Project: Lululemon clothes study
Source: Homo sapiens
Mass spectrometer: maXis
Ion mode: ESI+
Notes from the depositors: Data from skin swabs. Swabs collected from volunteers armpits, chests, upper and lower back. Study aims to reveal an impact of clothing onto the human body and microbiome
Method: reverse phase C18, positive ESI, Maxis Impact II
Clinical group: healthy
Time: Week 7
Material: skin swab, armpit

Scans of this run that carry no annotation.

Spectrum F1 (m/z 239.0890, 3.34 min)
239.0900 (100), 147.1158 (26), 181.0837 (26), 163.0673 (16), 233.0133 (12)

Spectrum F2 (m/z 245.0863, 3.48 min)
245.0863 (100), 181.0626 (90), 159.0672 (34), 145.0171 (16), 163.0287 (15), 126.0434 (12), 183.0543 (10), 182.0621 (9), 207.0216 (8), 155.0710 (8), 205.0977 (8), 211.1278 (8), 141.0257 (8), 116.0051 (7), 117.0390 (7), 173.0864 (7), 180.8214 (7), 163.0014 (6), 191.0277 (6), 111.0822 (6), 181.1938 (5), 185.0068 (4), 204.0268 (4), 181.1107 (4), 205.1376 (4), 229.0604 (4)

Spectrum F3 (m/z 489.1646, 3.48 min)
489.1647 (100), 251.0810 (24), 273.0645 (24), 361.1209 (19), 291.0774 (9), 212.0837 (8), 386.9276 (8), 393.9910 (7), 249.0641 (7), 253.1064 (7), 275.0628 (7), 375.1917 (7), 251.0538 (7), 252.0876 (7), 320.7121 (7), 411.2525 (7), 468.9716 (7), 338.8945 (6), 383.1176 (6), 119.0078 (6), 295.0486 (6), 317.0905 (6), 83.0807 (6), 203.1771 (6), 443.9183 (6), 487.2596 (6), 111.0444 (5), 255.0109 (5)

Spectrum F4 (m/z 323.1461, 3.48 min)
323.1486 (100), 239.1085 (27), 214.8887 (26), 249.1113 (24), 221.0185 (22), 225.0813 (21), 217.0926 (20), 223.1286 (20), 320.6515 (20), 273.0748 (19), 285.0000 (19), 177.1050 (18), 287.8716 (18), 171.1192 (17), 251.0670 (17), 239.0838 (14), 222.0857 (14), 321.2116 (13), 305.0798 (11), 209.0869 (11)

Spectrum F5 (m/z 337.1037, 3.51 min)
337.1029 (100), 277.1141 (35), 322.1649 (26), 250.0391 (25), 301.2273 (24), 127.0716 (21), 303.9674 (21), 101.0635 (20), 258.1079 (18), 318.0604 (18), 121.0980 (17), 335.1943 (17), 183.0723 (16), 321.2113 (16), 145.0147 (15), 335.0813 (15), 274.8776 (14), 327.0986 (14), 205.1289 (13), 319.2975 (13), 169.0594 (8), 152.0552 (8), 275.2442 (6)

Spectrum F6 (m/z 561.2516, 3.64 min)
561.2546 (100), 413.7679 (21), 318.1243 (20), 537.2939 (20), 352.8039 (19), 97.1031 (18), 144.0666 (17), 390.1618 (17), 429.2053 (16), 273.0121 (14), 141.0706 (13), 267.0692 (13), 446.0394 (13), 397.8700 (13), 476.4226 (13), 514.1496 (12), 231.1628 (12), 384.8343 (12), 428.1581 (12), 524.1821 (12), 140.0694 (11), 346.0993 (11), 503.1325 (11), 291.0936 (11), 499.2271 (11), 270.9397 (10), 485.4585 (10), 441.1488 (9)

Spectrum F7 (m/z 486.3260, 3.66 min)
486.3262 (100), 133.0864 (22), 85.0636 (15), 132.1042 (14), 245.0823 (12), 342.9722 (12), 385.1001 (12), 417.0231 (12), 459.1815 (12), 87.0445 (11), 470.2962 (11), 184.1004 (10), 340.2595 (10), 478.0367 (10), 279.0303 (10), 355.2357 (10), 103.0795 (9), 147.0966 (9), 173.1204 (9), 178.1081 (9), 358.2788 (9), 389.2341 (9), 417.0638 (9), 173.0994 (9), 340.2301 (9), 475.2107 (9), 131.0853 (8), 427.1738 (8)

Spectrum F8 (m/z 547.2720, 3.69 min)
547.2737 (100), 420.0054 (26), 371.0677 (18), 115.9664 (17), 527.4908 (17), 538.5411 (17), 331.9864 (16), 355.2433 (16), 336.1065 (16), 198.9526 (15), 319.1411 (15), 526.2953 (15), 295.9967 (14), 438.6929 (14), 225.0005 (13), 262.1583 (13), 283.0097 (13), 414.0800 (13), 268.1509 (13), 293.0813 (13), 251.1584 (12), 337.0894 (12), 445.8250 (12), 233.1169 (11), 321.9249 (11), 364.1605 (11), 278.1030 (11), 391.1735 (11)

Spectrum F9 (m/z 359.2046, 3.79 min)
359.2053 (100), 160.0401 (24), 104.1112 (22), 199.1492 (20), 226.0591 (20), 259.1584 (20), 335.1032 (19), 351.1712 (19), 186.0836 (18), 324.1626 (18), 99.0476 (17), 341.9182 (17), 189.1249 (16), 166.0486 (15), 181.0811 (15), 220.0395 (15), 184.0747 (13), 273.1009 (11), 303.1729 (11), 314.2009 (11), 203.9100 (9), 287.0779 (9), 347.0633 (9), 357.2353 (9), 271.1528 (6), 193.0089 (5)

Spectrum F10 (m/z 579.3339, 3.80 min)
579.3369 (100), 267.1637 (32), 273.2293 (29), 199.1465 (28), 538.2823 (27), 559.2853 (27), 393.2637 (27), 537.2819 (25), 101.0595 (24), 531.8011 (23), 387.1428 (21), 412.2139 (21), 426.0632 (19), 542.0174 (19), 240.1287 (18), 257.9705 (18), 395.2606 (16), 500.8303 (16), 441.1573 (15), 553.2252 (15), 194.9032 (14), 255.2048 (14), 576.1234 (13), 537.1786 (12), 219.1306 (12), 279.0935 (12), 509.6980 (12), 547.7584 (12)

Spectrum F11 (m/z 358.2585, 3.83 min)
358.2576 (100), 179.1441 (25), 104.1092 (19), 189.1139 (19), 95.0878 (16), 333.3955 (16), 151.1506 (16), 161.1277 (15), 110.1103 (13), 236.8778 (12), 316.9177 (12), 78.0370 (12), 356.1671 (12), 161.0999 (11), 136.1192 (10), 337.1075 (10), 137.0595 (10), 326.1987 (10), 179.1007 (10), 247.1284 (10), 85.0305 (9), 343.1195 (9), 356.2484 (9), 230.0105 (8), 109.1012 (7), 297.1763 (7), 301.1892 (7), 337.0782 (7)

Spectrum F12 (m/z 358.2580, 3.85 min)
151.1464 (100), 213.1259 (67), 185.0722 (65), 119.0902 (61), 291.0323 (59), 104.1091 (56), 321.1719 (56), 186.0916 (54), 311.1896 (54), 185.0336 (52), 274.9171 (52), 299.3464 (50), 342.2273 (50), 349.1289 (50), 86.0306 (46), 297.2380 (46), 331.1883 (46), 135.1173 (44), 184.0742 (44), 325.2031 (44), 356.2406 (44), 167.1461 (43), 220.9472 (43), 223.0866 (43), 144.1048 (41), 161.1277 (41), 179.1433 (41), 184.1353 (41)

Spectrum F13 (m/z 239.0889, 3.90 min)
239.0893 (100), 203.1057 (21), 219.9446 (21), 200.9460 (17), 99.0792 (12), 156.9960 (12)

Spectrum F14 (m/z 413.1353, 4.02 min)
142.9384 (100), 413.1308 (28), 160.9499 (24), 144.9355 (14), 214.0572 (14), 179.9599 (13), 133.0718 (12), 271.1934 (12), 155.0807 (12), 161.1352 (12), 109.1012 (11), 119.0815 (11), 293.2140 (11), 171.1241 (10), 368.1194 (10), 389.0334 (10), 91.0540 (10), 140.0717 (10), 242.2098 (10), 311.1617 (10), 106.0710 (10), 272.2096 (9), 95.0961 (8), 122.0268 (8), 143.0882 (8), 394.2118 (8), 411.2236 (8), 341.2039 (8)

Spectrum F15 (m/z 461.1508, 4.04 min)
443.1441 (100), 327.1627 (54), 271.2040 (39), 461.1514 (27), 445.1497 (20), 425.1245 (20), 444.1311 (19), 160.9912 (18), 161.1049 (18), 133.0810 (18), 447.1375 (18), 213.1579 (17), 264.8703 (17), 408.1280 (17), 209.0146 (17), 227.1832 (17), 229.1927 (16), 427.1324 (16), 187.1117 (16), 197.1168 (16), 310.1158 (16), 428.1866 (16), 442.2661 (16), 445.1792 (16), 172.9513 (15), 286.1135 (15), 225.1667 (15), 254.2020 (15)

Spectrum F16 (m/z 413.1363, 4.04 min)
142.9386 (100), 413.1348 (21), 172.1207 (18), 253.1947 (18), 161.0999 (18), 142.9643 (17), 353.1591 (17), 91.0464 (16), 143.9422 (16), 144.9342 (15), 300.1242 (15), 397.2345 (15), 411.2640 (15), 352.1382 (15), 205.1231 (14), 179.1433 (14), 357.1824 (12), 411.2120 (12), 214.1650 (12), 271.2445 (12), 254.1971 (11), 329.0715 (11), 149.0569 (11), 271.2084 (11), 289.2040 (11), 325.2138 (11), 353.1891 (11), 175.1384 (9)

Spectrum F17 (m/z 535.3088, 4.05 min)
535.3098 (100), 254.1971 (16), 533.2853 (15), 271.2068 (15), 185.0742 (15), 246.9813 (14), 147.1028 (13), 386.7781 (13), 254.9597 (12), 142.9381 (12), 163.0775 (12), 345.1883 (12), 295.0139 (11), 452.3067 (11), 519.2555 (11), 282.9592 (11), 532.3381 (11), 447.1501 (10), 527.5154 (10), 253.2043 (10), 322.1720 (10), 389.1709 (10), 443.0244 (10), 524.1589 (10), 212.0660 (9), 299.1121 (9), 433.2330 (9), 484.9187 (9)

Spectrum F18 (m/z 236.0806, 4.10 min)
236.0805 (100), 124.9924 (44), 147.0457 (25), 150.0652 (25), 203.0178 (25), 214.0805 (25), 133.1016 (22), 221.0330 (22), 182.2136 (22), 111.0778 (19), 145.0146 (19), 155.0712 (19), 227.0811 (19), 207.0957 (19), 124.0524 (18), 147.1206 (18), 170.9913 (18), 181.0970 (18), 163.0367 (17), 229.0651 (17), 181.0378 (16), 209.0520 (16), 228.1387 (15), 184.9875 (13)

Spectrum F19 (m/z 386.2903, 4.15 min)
386.2922 (100), 369.0529 (19), 107.0806 (19), 91.0636 (18), 123.1205 (16), 267.0971 (16), 238.1702 (15), 125.0995 (15), 311.2150 (14), 368.2729 (14), 147.1184 (13), 166.1412 (13), 116.9594 (12), 122.0006 (12), 311.1306 (12), 367.2074 (12), 231.1025 (11), 141.1322 (11), 151.0477 (11), 267.2550 (11), 269.1042 (11), 384.2607 (11), 289.1841 (10), 265.0847 (10), 342.2205 (10), 370.3893 (10), 189.1580 (9), 309.2157 (7)

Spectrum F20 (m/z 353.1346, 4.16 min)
289.1165 (100), 251.0808 (84), 181.0603 (78), 155.0701 (61), 273.0706 (53), 253.1983 (46), 291.0702 (45), 291.1041 (45), 172.0583 (44), 317.0941 (42), 239.8790 (39), 351.2115 (38), 102.0591 (36), 224.8901 (36), 273.0453 (36), 217.1219 (35), 155.0933 (32), 185.0231 (32), 276.8957 (32), 343.7437 (32), 145.0173 (31), 207.1019 (31), 255.0555 (31), 324.6723 (31), 271.8553 (28), 163.0397 (27), 222.0798 (27), 230.0773 (27)

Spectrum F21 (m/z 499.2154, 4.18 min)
499.2155 (100), 497.2844 (30), 480.4767 (28), 452.2985 (25), 311.2006 (24), 231.9749 (23), 281.0999 (22), 342.9869 (22), 451.4942 (21), 464.3166 (21), 272.0948 (20), 302.3205 (20), 229.9412 (19), 289.1195 (19), 295.1578 (19), 154.9295 (18), 351.1861 (18), 416.8116 (18), 222.1686 (17), 455.1448 (17), 258.2520 (17), 341.1600 (17), 313.0618 (16), 319.1125 (16), 422.3021 (16), 479.2130 (16), 443.1421 (15), 461.1422 (15)

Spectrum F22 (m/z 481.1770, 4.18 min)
481.1709 (100), 463.1783 (76), 271.2155 (51), 443.1370 (45), 445.1544 (42), 154.9320 (34), 206.9281 (32), 329.0248 (30), 374.2122 (30), 167.0664 (30), 416.9377 (30), 427.1424 (29), 255.9784 (28), 409.1334 (27), 443.0331 (27), 415.1261 (25), 121.1003 (25), 365.2193 (25), 172.9424 (24), 363.1862 (24), 410.9654 (24), 175.1122 (23), 407.1061 (23), 328.9742 (22), 464.2662 (22), 479.1754 (22), 310.1476 (21), 344.8926 (21)

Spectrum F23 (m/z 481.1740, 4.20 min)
445.1580 (100), 463.1612 (65), 481.1775 (42), 329.1797 (27), 348.1918 (25), 464.1717 (24), 443.1400 (23), 172.9431 (22), 208.9579 (22), 154.9335 (21), 136.9243 (20), 427.1496 (19), 447.1559 (19), 446.1573 (19), 261.9743 (18), 407.0961 (18), 190.9534 (17), 161.1429 (15), 133.0879 (15), 409.1327 (15), 135.1173 (14), 346.1510 (14), 123.0430 (13), 164.9200 (13), 266.1261 (13), 479.1609 (13), 149.0788 (13), 395.6802 (13)

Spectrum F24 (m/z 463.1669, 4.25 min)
412.2840 (100), 337.2512 (38), 445.1545 (38), 430.3013 (27), 329.1749 (25), 463.1670 (24), 109.1033 (21), 190.9517 (20), 121.0258 (19), 227.1361 (19), 194.0257 (19), 211.1039 (19), 209.1354 (17), 238.1762 (17), 298.1900 (17), 363.1920 (17), 263.1879 (16), 256.2143 (16), 427.1537 (16), 277.1639 (15), 175.1175 (15), 327.2572 (15), 446.1519 (15), 203.1514 (14), 252.1693 (14), 444.1373 (14), 116.9980 (14), 199.1406 (14)

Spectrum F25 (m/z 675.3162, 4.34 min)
675.3260 (100), 394.2593 (31), 672.3539 (31), 365.3811 (26), 597.8435 (26), 538.1942 (25), 229.1385 (23), 336.2049 (23), 538.2542 (23), 554.6918 (23), 593.7360 (23), 345.1662 (21), 454.0406 (21), 467.9580 (20), 482.2692 (20), 526.0757 (20), 564.7980 (20), 601.2520 (20), 249.1518 (19), 307.1735 (19), 319.1337 (19), 577.7877 (19), 446.7460 (18), 581.5082 (18), 358.0976 (17), 577.1416 (17), 143.0929 (17), 376.8864 (17)

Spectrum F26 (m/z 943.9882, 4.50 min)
943.9974 (100), 938.0753 (40), 894.3697 (34), 527.7668 (32), 209.0894 (29), 529.2868 (25), 608.1615 (20), 896.9146 (19), 129.0525 (18), 452.1371 (18), 535.0154 (18), 707.2584 (16), 732.6334 (16), 922.0601 (16), 940.4894 (16), 941.4636 (16), 418.8670 (15), 526.9071 (15), 771.1775 (15), 826.8360 (15), 207.0442 (14), 410.1096 (14), 638.4328 (14), 697.0370 (14), 838.6456 (14), 606.1251 (13), 909.1466 (13), 401.1775 (12)

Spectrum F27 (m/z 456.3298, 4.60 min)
394.2284 (100), 312.1889 (90), 428.0391 (85), 131.0832 (82), 175.1203 (80), 266.1461 (77), 436.3523 (72), 449.9811 (72), 85.0398 (69), 185.1261 (69), 144.0977 (67), 145.0485 (67), 183.1022 (64), 343.1902 (62), 234.1520 (59), 363.2114 (59), 173.0891 (54), 185.0882 (51), 253.2206 (51), 274.0103 (49), 429.2059 (49), 142.9360 (46), 418.8434 (46), 296.1546 (44), 321.0226 (44), 406.5009 (44), 321.1332 (41), 434.8560 (38)

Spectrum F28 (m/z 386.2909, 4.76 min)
386.2897 (100), 268.2417 (20), 95.0847 (18), 165.1565 (16), 356.1177 (16), 368.9027 (15), 145.0494 (15), 225.1823 (14), 259.0651 (14), 336.9388 (14), 266.2590 (13), 367.0461 (13), 123.1246 (13), 197.9955 (13), 166.1690 (12), 367.2751 (12), 123.0760 (12), 162.1073 (11), 212.0977 (11), 263.0678 (11), 284.2568 (11), 327.2166 (11), 352.8819 (11), 144.1022 (10), 159.1015 (10), 226.9369 (9), 275.8521 (9), 314.8397 (9)

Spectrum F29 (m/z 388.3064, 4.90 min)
388.3067 (100), 145.0530 (33), 254.1462 (33), 169.0982 (28), 341.2480 (28), 317.0310 (26), 371.1785 (26), 103.0410 (25), 210.9567 (25), 330.9346 (24), 368.8763 (22), 249.1046 (22), 299.3670 (22), 183.0748 (20), 112.0770 (19), 229.0751 (19), 236.8685 (19), 291.1579 (19), 347.1595 (19), 191.1843 (18), 250.8584 (17), 341.1377 (17), 370.8870 (17), 373.2109 (17), 323.1664 (16), 335.8616 (16), 369.8867 (16), 235.0270 (16)

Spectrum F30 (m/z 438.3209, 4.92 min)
438.3249 (100), 99.0804 (11), 321.0578 (11), 357.8528 (11), 179.1061 (10), 189.0345 (10), 265.1428 (10), 380.8326 (10), 141.1297 (9), 259.2033 (9), 161.1378 (9), 380.8870 (9), 205.0177 (8), 436.2768 (8), 151.1602 (8), 163.1081 (8), 277.1108 (8), 417.7594 (8), 144.1001 (7), 277.1572 (7), 277.2202 (7), 149.1372 (7), 217.0131 (7), 235.1676 (7), 383.3512 (7), 190.1670 (7), 398.3587 (7), 185.1312 (6)

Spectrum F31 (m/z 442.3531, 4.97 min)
442.3526 (100), 283.0200 (15), 251.1712 (14), 409.3244 (14), 341.3185 (14), 245.2321 (13), 340.3259 (13), 228.1301 (12), 298.3107 (12), 246.2342 (12), 355.2549 (12), 281.1603 (11), 211.0613 (11), 364.8946 (11), 365.2675 (11), 374.2087 (11), 379.1948 (11), 423.7853 (11), 339.1696 (11), 123.1139 (10), 329.0432 (10), 413.6590 (10), 208.0717 (9), 329.7697 (9), 410.1669 (9), 269.0748 (9), 424.1995 (9), 221.1903 (8)

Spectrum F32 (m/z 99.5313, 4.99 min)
99.5332 (100), 88.0222 (39)

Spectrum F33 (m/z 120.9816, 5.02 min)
84.9597 (100), 120.9842 (55), 99.5319 (22), 102.9704 (20)

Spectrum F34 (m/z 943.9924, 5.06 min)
943.9969 (100), 941.8848 (15), 350.9655 (14), 790.9906 (14), 872.3810 (13), 928.6386 (13), 744.0344 (13), 631.1322 (12), 713.2394 (12), 909.5967 (12), 325.0556 (11), 607.7930 (11), 711.2783 (11), 818.1260 (11), 757.0847 (11), 940.6384 (11), 493.2066 (10), 544.7508 (10), 676.4908 (10), 794.0236 (10), 323.1590 (9), 826.6009 (9), 826.6811 (9), 847.1501 (9), 873.5225 (9), 435.0958 (9), 452.1793 (9), 783.8768 (9)

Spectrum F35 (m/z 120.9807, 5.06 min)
84.9576 (100), 102.9685 (40), 90.5245 (29), 105.5220 (28), 120.9821 (20), 108.5381 (18)

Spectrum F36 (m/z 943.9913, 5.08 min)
943.9951 (100), 716.1311 (24), 816.6409 (15), 805.1461 (14), 845.1583 (13), 861.8324 (13), 867.2194 (13), 425.4714 (12), 939.5569 (12), 566.1763 (11), 617.1429 (11), 921.2688 (11), 356.2911 (10), 827.6557 (10), 832.0845 (10), 941.2443 (10), 796.7878 (10), 855.0058 (10), 894.3049 (10), 269.1332 (9), 818.1668 (9), 873.5764 (9), 409.2755 (8), 736.4119 (8), 860.2780 (8), 893.7451 (8), 631.2680 (8), 213.1608 (7)

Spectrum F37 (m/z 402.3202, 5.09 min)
402.3231 (100), 144.1048 (26), 400.3104 (25), 385.9054 (24), 121.1002 (22), 218.2029 (22), 325.2391 (21), 213.0068 (19), 400.1175 (19), 319.2335 (18), 350.8651 (18), 199.1464 (16), 311.1513 (16), 354.1667 (15), 317.1908 (12), 145.0483 (10)

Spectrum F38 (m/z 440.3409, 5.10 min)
440.3367 (100), 147.1182 (17), 279.2292 (13), 99.0788 (11), 161.1353 (7), 241.0213 (7), 333.8466 (6), 243.2081 (6), 408.8808 (6), 85.0268 (6), 282.8454 (6), 121.1002 (6), 262.2162 (6), 279.1599 (5), 240.0700 (5), 165.1264 (5), 280.2524 (5), 340.3269 (5), 187.1527 (5), 234.2309 (5), 270.9396 (5), 281.8917 (5), 423.1454 (5), 199.0593 (5), 285.1476 (5), 372.9727 (5), 261.2851 (5), 321.1363 (5)

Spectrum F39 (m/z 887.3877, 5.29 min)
887.3900 (100), 95.0516 (8), 656.1616 (8), 537.6636 (7), 405.0405 (7), 366.2423 (6), 410.9616 (6), 662.5229 (6), 883.8192 (5), 384.1199 (5), 744.9868 (5), 884.5298 (5), 422.8509 (4), 613.2117 (4), 779.5242 (4), 297.0839 (4), 313.1113 (4), 642.8442 (4), 707.8899 (4), 825.3548 (4), 491.1179 (4), 869.4970 (4), 509.7252 (4), 741.3306 (3), 823.0336 (3), 863.8630 (3), 875.2967 (3), 759.3344 (3)

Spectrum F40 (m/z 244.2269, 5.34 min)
214.0895 (100), 231.0569 (64), 173.0942 (58), 227.1985 (55), 226.2150 (48)

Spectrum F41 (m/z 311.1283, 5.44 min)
311.1244 (100), 268.2592 (55), 195.1397 (31), 142.9454 (25), 293.2170 (25), 165.0852 (23), 309.1245 (21), 175.1149 (20), 268.2227 (20), 160.9484 (19), 299.1331 (18), 169.0673 (15), 263.0878 (8)

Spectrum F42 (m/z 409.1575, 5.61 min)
391.1441 (100), 409.1590 (65), 357.1110 (31), 392.1507 (30), 355.1204 (28), 328.6599 (24), 359.8106 (24), 224.0991 (22), 338.1194 (21), 292.8289 (21), 371.1864 (20), 240.9934 (19), 249.1424 (18), 356.0806 (18), 274.0132 (18), 392.3597 (18), 205.0176 (17), 99.0734 (16), 319.2014 (16), 337.1100 (16), 355.2543 (16), 373.1333 (16), 391.2481 (16), 402.7428 (16), 279.1632 (16), 314.3420 (16), 365.0881 (16), 150.1018 (15)

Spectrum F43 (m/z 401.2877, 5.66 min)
401.2874 (100), 359.0256 (13), 359.2068 (13), 399.1401 (10), 272.1573 (10), 371.8546 (10), 391.2287 (10), 242.2070 (9), 241.1080 (9), 369.8373 (9), 384.2916 (9), 398.2000 (9), 386.2226 (8), 261.1307 (8), 379.0278 (8), 382.1530 (8), 267.0465 (8), 309.0999 (8), 203.1061 (7), 329.0791 (7), 399.1782 (7), 381.0271 (7), 393.0546 (7), 234.1366 (5)

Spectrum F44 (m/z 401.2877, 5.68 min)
401.2862 (100), 226.0052 (9), 190.9560 (8), 379.9858 (8), 391.1260 (8), 109.1012 (7), 361.9974 (7), 264.1676 (7), 375.0987 (6), 399.1898 (6), 394.1487 (6), 217.1011 (5), 363.2564 (5), 273.1370 (5), 295.3288 (5), 365.0844 (5), 389.2103 (4), 343.1380 (4), 399.3052 (4), 341.1305 (3), 356.6521 (2)

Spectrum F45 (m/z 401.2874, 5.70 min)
401.2874 (100), 399.3347 (18), 111.1303 (5), 395.1335 (5), 311.2003 (4), 375.2102 (4), 172.0945 (4), 109.0928 (4), 144.0975 (4), 287.9995 (4), 319.1798 (3), 347.0146 (3), 399.1338 (3), 383.0740 (3), 391.0548 (3), 241.1200 (3), 397.1430 (3), 243.1373 (3), 325.1311 (3), 113.0002 (2), 341.1228 (2), 247.0218 (2), 362.0767 (1)

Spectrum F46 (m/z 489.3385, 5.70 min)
489.3393 (100), 260.0085 (25), 355.8812 (19), 318.8490 (18), 371.2014 (18), 424.1698 (18), 285.1810 (17), 352.1941 (17), 469.2597 (16), 293.2037 (15), 233.1226 (14), 262.9227 (14), 310.1718 (14), 254.9500 (13), 250.8299 (12), 472.3492 (12), 386.2377 (11), 422.2525 (11), 409.1583 (10), 487.3070 (9), 484.2915 (8), 487.1136 (8), 445.4545 (7)

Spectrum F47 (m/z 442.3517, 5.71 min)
442.3508 (100), 423.3331 (25), 322.1146 (17), 213.0095 (16), 119.0880 (15), 133.0901 (14), 312.1671 (13), 145.0553 (12), 171.1084 (11), 229.1444 (11), 239.2404 (11), 124.0479 (11), 85.0286 (10), 107.0680 (10), 258.1013 (10), 311.8013 (10), 424.3339 (10), 299.0500 (9), 343.8168 (9), 408.8522 (9), 177.1126 (9), 407.1266 (9), 410.9004 (9), 435.1748 (9), 230.9506 (9), 428.1741 (9), 283.1668 (8), 383.0974 (8)

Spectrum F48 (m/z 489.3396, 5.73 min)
489.3414 (100), 189.1139 (15), 128.0703 (14), 312.1357 (14), 271.1495 (12), 293.8624 (12), 185.1204 (11), 216.1251 (11), 237.1200 (11), 402.0078 (11), 311.1197 (11), 472.0900 (11), 96.9579 (10), 471.3417 (10), 354.0543 (10), 247.0878 (10), 423.6905 (10), 184.0787 (9), 293.0232 (9), 309.1663 (9), 377.2036 (9), 362.2664 (8), 454.3548 (8), 321.1185 (8), 487.2678 (8), 487.2986 (8), 397.7706 (7), 457.2374 (7)

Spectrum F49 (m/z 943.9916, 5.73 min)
943.9899 (100), 801.0375 (29), 739.0353 (27), 203.1372 (26), 506.2059 (26), 705.1208 (25), 837.1359 (25), 923.7063 (25), 299.1777 (24), 213.1666 (23), 173.0810 (22), 532.4026 (20), 551.2968 (20), 359.1386 (20), 760.1022 (20), 391.0039 (19), 428.9948 (17), 491.1307 (17), 644.4250 (17), 842.7747 (17), 921.9821 (17), 941.2076 (17), 440.0786 (16), 613.0386 (16), 836.8651 (16), 469.0962 (16), 858.0423 (16), 508.3454 (15)

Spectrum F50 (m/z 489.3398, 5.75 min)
489.3357 (100), 183.0992 (18), 357.1449 (16), 433.3035 (16), 188.0391 (15), 217.1480 (15), 320.9792 (15), 448.4988 (14), 197.1253 (13), 220.1398 (13), 261.1112 (13), 393.1924 (13), 391.1378 (13), 453.1627 (13), 299.2121 (12), 337.1330 (12), 477.0833 (12), 423.1659 (11), 447.1081 (11), 479.0820 (11), 254.1146 (10), 309.0016 (10), 469.1047 (10), 487.3029 (10), 388.1581 (9), 467.0495 (9), 485.6996 (8)

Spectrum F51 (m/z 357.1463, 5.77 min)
357.1479 (100), 197.0975 (28), 341.1086 (24), 243.1066 (21), 331.2031 (20), 142.9406 (19), 355.1586 (19), 173.1099 (17), 290.8984 (15), 318.0463 (15), 121.0411 (15), 163.0776 (13), 355.2922 (11), 313.2029 (10), 338.3557 (10), 336.1760 (8), 335.2419 (8), 353.1670 (7), 339.1694 (4)
